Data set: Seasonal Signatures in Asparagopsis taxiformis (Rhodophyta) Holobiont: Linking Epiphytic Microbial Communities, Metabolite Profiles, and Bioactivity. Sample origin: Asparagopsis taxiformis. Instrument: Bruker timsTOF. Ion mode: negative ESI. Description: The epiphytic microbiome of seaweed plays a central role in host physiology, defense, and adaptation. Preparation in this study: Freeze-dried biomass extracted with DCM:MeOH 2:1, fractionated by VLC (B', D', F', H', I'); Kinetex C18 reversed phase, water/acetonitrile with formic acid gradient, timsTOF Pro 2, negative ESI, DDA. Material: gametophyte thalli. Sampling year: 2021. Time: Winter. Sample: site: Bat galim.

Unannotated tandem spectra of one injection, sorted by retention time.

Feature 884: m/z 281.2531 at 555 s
- dominant (above 60% of base peak): 281.2500

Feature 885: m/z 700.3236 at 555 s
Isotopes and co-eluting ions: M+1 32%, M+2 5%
- trace (below 5%): 517.3044, 540.2745
- minor (5-25%): 126.9044, 264.9899, 313.2821, 313.2938, 476.2698, 477.2803, 496.2840, 516.2914, 641.5740, 642.5731
- dominant (above 60% of base peak): 312.2914

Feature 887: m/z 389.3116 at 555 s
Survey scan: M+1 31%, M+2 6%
- dominant (above 60% of base peak): 329.2876

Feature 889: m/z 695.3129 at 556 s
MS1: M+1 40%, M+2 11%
- dominant (above 60% of base peak): 695.3047

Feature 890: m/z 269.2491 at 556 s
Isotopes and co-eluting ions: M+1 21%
- minor (5-25%): 176.9286
- dominant (above 60% of base peak): 269.2497

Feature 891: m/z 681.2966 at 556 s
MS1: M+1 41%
- dominant (above 60% of base peak): 126.9036

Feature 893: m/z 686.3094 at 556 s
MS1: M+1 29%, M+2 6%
- minor (5-25%): 607.0903, 641.5583, 641.5726
- major (25-60%): 626.5676
- dominant (above 60% of base peak): 312.2911

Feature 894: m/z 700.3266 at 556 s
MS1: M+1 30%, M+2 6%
- minor (5-25%): 126.9053, 264.9909, 284.9962, 305.0013, 313.2932, 314.2972, 477.2795, 496.2821, 516.2926, 540.2525, 642.5690
- major (25-60%): 476.2771, 641.5720
- dominant (above 60% of base peak): 312.2914

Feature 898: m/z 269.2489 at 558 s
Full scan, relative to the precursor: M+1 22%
- dominant (above 60% of base peak): 269.2483

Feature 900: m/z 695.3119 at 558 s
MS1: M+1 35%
- major (25-60%): 126.9071
- dominant (above 60% of base peak): 695.3165

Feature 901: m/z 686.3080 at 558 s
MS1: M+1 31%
- major (25-60%): 534.3580
- dominant (above 60% of base peak): 312.2931

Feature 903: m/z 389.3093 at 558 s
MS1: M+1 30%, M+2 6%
- dominant (above 60% of base peak): 329.2863

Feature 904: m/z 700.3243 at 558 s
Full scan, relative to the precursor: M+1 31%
- minor (5-25%): 236.1073, 264.9890, 305.0046, 313.2988, 456.2712, 476.2774, 496.2769, 516.2875, 642.5709
- major (25-60%): 126.9039, 641.5747
- dominant (above 60% of base peak): 312.2922

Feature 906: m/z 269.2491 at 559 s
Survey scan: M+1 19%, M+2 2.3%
- dominant (above 60% of base peak): 269.2493

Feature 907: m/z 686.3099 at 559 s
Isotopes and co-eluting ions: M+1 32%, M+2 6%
- major (25-60%): 325.0030, 476.2726, 496.2897, 497.2731
- dominant (above 60% of base peak): 312.2932, 641.5763

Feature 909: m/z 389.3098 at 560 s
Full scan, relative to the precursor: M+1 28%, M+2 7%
- dominant (above 60% of base peak): 330.2931

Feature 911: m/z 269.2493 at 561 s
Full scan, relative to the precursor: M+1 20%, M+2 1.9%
- minor (5-25%): 212.8945
- dominant (above 60% of base peak): 269.2498

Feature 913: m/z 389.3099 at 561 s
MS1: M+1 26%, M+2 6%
- dominant (above 60% of base peak): 329.2886

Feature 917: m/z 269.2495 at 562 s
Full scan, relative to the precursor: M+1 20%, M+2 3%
- dominant (above 60% of base peak): 269.2498

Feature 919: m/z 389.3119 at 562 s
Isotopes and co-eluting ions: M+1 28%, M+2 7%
- dominant (above 60% of base peak): 329.2875

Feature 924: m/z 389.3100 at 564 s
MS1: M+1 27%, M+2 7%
- dominant (above 60% of base peak): 329.2893

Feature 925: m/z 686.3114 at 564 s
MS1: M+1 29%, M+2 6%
- major (25-60%): 126.9063, 476.2686, 523.7131, 641.5878
- dominant (above 60% of base peak): 312.2937, 642.5770

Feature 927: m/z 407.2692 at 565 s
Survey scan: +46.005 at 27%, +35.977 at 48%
- minor (5-25%): 407.2687
- major (25-60%): 390.2563
- dominant (above 60% of base peak): 389.2553

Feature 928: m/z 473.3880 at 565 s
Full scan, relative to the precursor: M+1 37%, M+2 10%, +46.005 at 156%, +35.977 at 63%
- minor (5-25%): 387.2783, 457.3533
- dominant (above 60% of base peak): 473.3863

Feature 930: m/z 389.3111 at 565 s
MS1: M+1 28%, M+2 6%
- dominant (above 60% of base peak): 329.2902, 331.2716

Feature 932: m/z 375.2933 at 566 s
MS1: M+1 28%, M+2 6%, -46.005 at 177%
- dominant (above 60% of base peak): 281.2499

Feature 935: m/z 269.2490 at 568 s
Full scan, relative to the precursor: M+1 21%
- dominant (above 60% of base peak): 269.2491

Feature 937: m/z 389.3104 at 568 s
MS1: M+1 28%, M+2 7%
- dominant (above 60% of base peak): 329.2905

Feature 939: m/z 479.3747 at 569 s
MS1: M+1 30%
- dominant (above 60% of base peak): 185.0597

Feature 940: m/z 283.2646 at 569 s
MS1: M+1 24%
- minor (5-25%): 221.0659
- dominant (above 60% of base peak): 283.2645

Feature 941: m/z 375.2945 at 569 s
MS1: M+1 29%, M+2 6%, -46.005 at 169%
- dominant (above 60% of base peak): 240.8313

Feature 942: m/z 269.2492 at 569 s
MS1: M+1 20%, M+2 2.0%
- dominant (above 60% of base peak): 269.2488

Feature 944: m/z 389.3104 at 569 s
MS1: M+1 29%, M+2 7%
- dominant (above 60% of base peak): 329.2823

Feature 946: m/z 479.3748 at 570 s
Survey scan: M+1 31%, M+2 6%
- dominant (above 60% of base peak): 462.2872

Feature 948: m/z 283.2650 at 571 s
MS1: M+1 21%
- minor (5-25%): 282.2542
- dominant (above 60% of base peak): 283.2643

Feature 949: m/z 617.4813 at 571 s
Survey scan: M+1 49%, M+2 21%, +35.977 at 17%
- minor (5-25%): 364.1956
- major (25-60%): 532.3773, 602.4554
- dominant (above 60% of base peak): 363.1842, 531.3727, 601.4550

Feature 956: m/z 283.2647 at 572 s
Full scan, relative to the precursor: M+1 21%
- minor (5-25%): 282.2545, 283.2429
- dominant (above 60% of base peak): 283.2643

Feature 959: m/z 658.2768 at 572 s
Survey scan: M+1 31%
- dominant (above 60% of base peak): 126.9062

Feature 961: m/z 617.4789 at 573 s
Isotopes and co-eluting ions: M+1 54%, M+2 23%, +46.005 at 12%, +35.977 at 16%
- major (25-60%): 126.9048, 532.3781, 617.4819
- dominant (above 60% of base peak): 363.1808, 531.3739, 601.4525, 602.4525

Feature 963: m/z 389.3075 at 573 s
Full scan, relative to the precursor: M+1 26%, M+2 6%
- dominant (above 60% of base peak): 329.2822

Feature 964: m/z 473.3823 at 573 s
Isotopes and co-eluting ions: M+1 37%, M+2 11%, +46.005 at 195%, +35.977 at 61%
- major (25-60%): 219.0860
- dominant (above 60% of base peak): 473.3857

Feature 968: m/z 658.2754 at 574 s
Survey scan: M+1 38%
- dominant (above 60% of base peak): 126.9048

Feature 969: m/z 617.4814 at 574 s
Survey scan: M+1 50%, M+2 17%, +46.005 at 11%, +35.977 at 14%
- major (25-60%): 126.9051, 363.1822, 364.1839, 532.3726, 532.3853, 617.4791
- dominant (above 60% of base peak): 531.3755, 601.4518

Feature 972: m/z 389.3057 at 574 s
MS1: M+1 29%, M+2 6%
- dominant (above 60% of base peak): 329.2902

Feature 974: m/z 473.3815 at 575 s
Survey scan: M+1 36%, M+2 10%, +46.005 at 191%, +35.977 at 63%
- minor (5-25%): 219.0885
- dominant (above 60% of base peak): 473.3853

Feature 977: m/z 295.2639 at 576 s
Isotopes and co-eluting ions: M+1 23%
- minor (5-25%): 222.1591
- dominant (above 60% of base peak): 295.2635

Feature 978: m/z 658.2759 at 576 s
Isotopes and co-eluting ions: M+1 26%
- dominant (above 60% of base peak): 126.9067

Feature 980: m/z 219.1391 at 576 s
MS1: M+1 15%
- dominant (above 60% of base peak): 219.1386

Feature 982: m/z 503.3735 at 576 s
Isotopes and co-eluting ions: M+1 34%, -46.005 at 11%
- dominant (above 60% of base peak): 445.0330

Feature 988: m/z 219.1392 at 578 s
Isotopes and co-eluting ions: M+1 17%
- dominant (above 60% of base peak): 219.1406

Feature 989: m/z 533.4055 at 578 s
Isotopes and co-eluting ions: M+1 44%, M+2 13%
- trace (below 5%): 126.9070, 396.6790, 473.3261, 475.3701
- minor (5-25%): 475.3893
- major (25-60%): 474.3882
- dominant (above 60% of base peak): 473.3853

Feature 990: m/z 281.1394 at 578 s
- dominant (above 60% of base peak): 281.2497

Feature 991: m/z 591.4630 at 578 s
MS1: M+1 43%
- major (25-60%): 116.9284, 161.0994
- dominant (above 60% of base peak): 533.3519

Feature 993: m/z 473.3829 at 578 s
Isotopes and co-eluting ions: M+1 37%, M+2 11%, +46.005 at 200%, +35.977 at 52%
- dominant (above 60% of base peak): 473.3856

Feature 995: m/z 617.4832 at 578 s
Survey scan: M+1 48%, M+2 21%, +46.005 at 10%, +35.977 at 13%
- minor (5-25%): 364.1838, 602.8259, 617.4872
- major (25-60%): 602.4536
- dominant (above 60% of base peak): 363.1841, 531.3717, 601.4496

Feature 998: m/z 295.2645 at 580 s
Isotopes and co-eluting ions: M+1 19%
- dominant (above 60% of base peak): 295.2643

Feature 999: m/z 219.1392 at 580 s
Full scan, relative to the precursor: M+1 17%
- major (25-60%): 174.8414
- dominant (above 60% of base peak): 219.1395

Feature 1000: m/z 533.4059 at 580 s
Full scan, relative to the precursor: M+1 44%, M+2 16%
- trace (below 5%): 473.3446
- minor (5-25%): 126.9066, 475.3838
- major (25-60%): 474.3886
- dominant (above 60% of base peak): 473.3856

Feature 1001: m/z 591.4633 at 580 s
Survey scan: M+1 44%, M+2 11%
- major (25-60%): 221.1598, 534.3381
- dominant (above 60% of base peak): 193.8514, 533.3494

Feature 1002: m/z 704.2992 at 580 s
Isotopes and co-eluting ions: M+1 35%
- major (25-60%): 643.5728
- dominant (above 60% of base peak): 642.5720
